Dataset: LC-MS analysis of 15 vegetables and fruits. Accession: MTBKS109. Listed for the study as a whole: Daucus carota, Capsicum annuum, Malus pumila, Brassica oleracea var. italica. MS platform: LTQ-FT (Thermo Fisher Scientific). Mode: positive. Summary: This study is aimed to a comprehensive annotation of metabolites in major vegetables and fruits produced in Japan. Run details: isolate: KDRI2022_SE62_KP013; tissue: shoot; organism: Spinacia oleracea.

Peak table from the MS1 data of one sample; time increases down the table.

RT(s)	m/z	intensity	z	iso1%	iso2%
5237	337.273	2.0e4	-	-	-
5240	562.316	1.5e4	-	-	-
5240	499.326	1.4e4	-	-	-
5244	641.259	4.0e4	1	39	-
5244	513.304	1.8e4	1	53	-
5244	531.315	1.7e4	-	-	-
5249	625.265	1.3e5	1	39	9
5249	657.255	3.8e4	1	39	25
5249	639.243	3.6e4	1	46	-
5249	548.345	2.4e4	-	-	-
5253	619.511	1.7e5	1	48	13
5253	307.226	1.5e5	1	23	-
5253	233.190	1.1e5	1	20	-
5253	633.488	6.2e4	1	47	20
5253	506.325	2.6e4	-	-	-
5253	675.748	2.4e4	-	-	-
5253	614.738	2.4e4	-	-	-
5253	702.378	2.1e4	-	-	-
5253	215.179	2.0e4	-	-	-
5253	251.200	1.9e4	-	-	-
5253	352.197	1.6e4	-	-	-
5253	634.420	1.6e4	-	-	-
5253	345.282	1.5e4	-	-	-
5253	647.470	1.5e4	-	-	-
5253	650.417	1.4e4	-	-	-
5258	673.219	2.5e4	-	-	-
5258	636.440	1.6e4	-	-	-
5267	771.322	7.9e4	1	49	-
5267	644.400	4.0e4	1	32	-
5267	665.333	1.9e4	-	-	-
5280	468.308	8.2e4	1	25	-
5290	279.232	2.5e4	-	-	-
5301	522.283	7.9e4	1	27	-
5305	577.277	1.3e5	1	30	6
5305	633.244	2.1e4	1	30	-
5310	595.288	1.5e5	1	25	7
5310	612.314	2.1e4	-	-	-
5314	580.326	2.3e4	-	-	-
5319	619.511	1.7e5	1	47	14
5319	548.334	1.2e5	1	31	-
5319	233.190	8.6e4	-	-	-
5319	546.344	8.0e4	-	-	-
5319	307.226	3.4e4	1	23	-
5319	633.488	2.9e4	1	45	-
5319	506.326	2.0e4	-	-	-
5319	673.220	2.0e4	-	-	-
5319	215.179	1.7e4	-	-	-
5319	344.210	1.6e4	-	-	-
5319	702.376	1.4e4	-	-	-
5323	547.355	2.2e4	-	-	-
5323	321.242	2.1e4	-	-	-
5323	747.090	1.5e4	-	-	-
5328	391.264	5.4e4	1	31	-
5328	373.253	3.1e4	1	27	-
5340	471.259	3.9e4	-	-	-
5340	658.415	3.4e4	1	38	-
5343	679.345	3.7e4	1	38	-
5343	663.371	1.5e4	-	-	-
5371	391.264	2.5e4	1	36	-
5371	489.305	2.3e4	1	25	-
5374	506.324	1.1e5	1	25	-
5374	814.531	1.8e4	-	-	-
5377	423.311	3.2e4	1	31	-
5377	835.458	1.8e4	1	50	-
5385	633.414	3.9e4	1	57	-
5385	617.420	3.7e4	1	52	-
5385	651.424	3.3e4	1	34	-
5385	650.417	1.7e4	-	-	-
5388	365.268	2.2e4	1	20	-
5392	282.279	5.4e4	-	-	-
5403	468.308	4.1e4	1	25	-
5403	531.293	3.1e4	-	-	-
5403	277.216	2.1e4	-	-	-
5403	625.266	1.7e4	1	44	-
5407	510.363	3.3e4	-	-	-
5407	331.284	3.0e4	-	-	-
5407	475.326	1.5e4	-	-	-
5412	407.258	1.7e4	-	-	-
5422	546.319	6.3e4	1	30	-
5422	548.335	5.8e4	-	-	-
5422	580.325	2.3e4	-	-	-
5422	503.276	1.5e4	-	-	-
5433	677.020	3.8e4	-	-	-
5433	535.299	3.1e4	-	-	-
5433	1018.625	3.0e4	2	67	-
5433	612.644	2.7e4	-	-	-
5433	423.310	2.7e4	-	-	-
5433	843.092	2.4e4	-	-	-
5433	770.968	1.8e4	2	80	-
5433	523.799	1.5e4	-	-	-
5437	673.218	3.3e4	-	-	-
5437	1029.625	2.2e4	-	-	-
5437	748.641	2.0e4	-	-	-
5441	808.624	5.9e4	1	60	16
5441	574.317	4.8e4	1	28	-
5441	518.320	3.4e4	-	-	-
5441	524.301	1.7e4	-	-	-
5445	747.085	2.3e4	-	-	-
5445	496.246	1.9e4	1	37	-
5445	1013.659	1.5e4	-	-	-
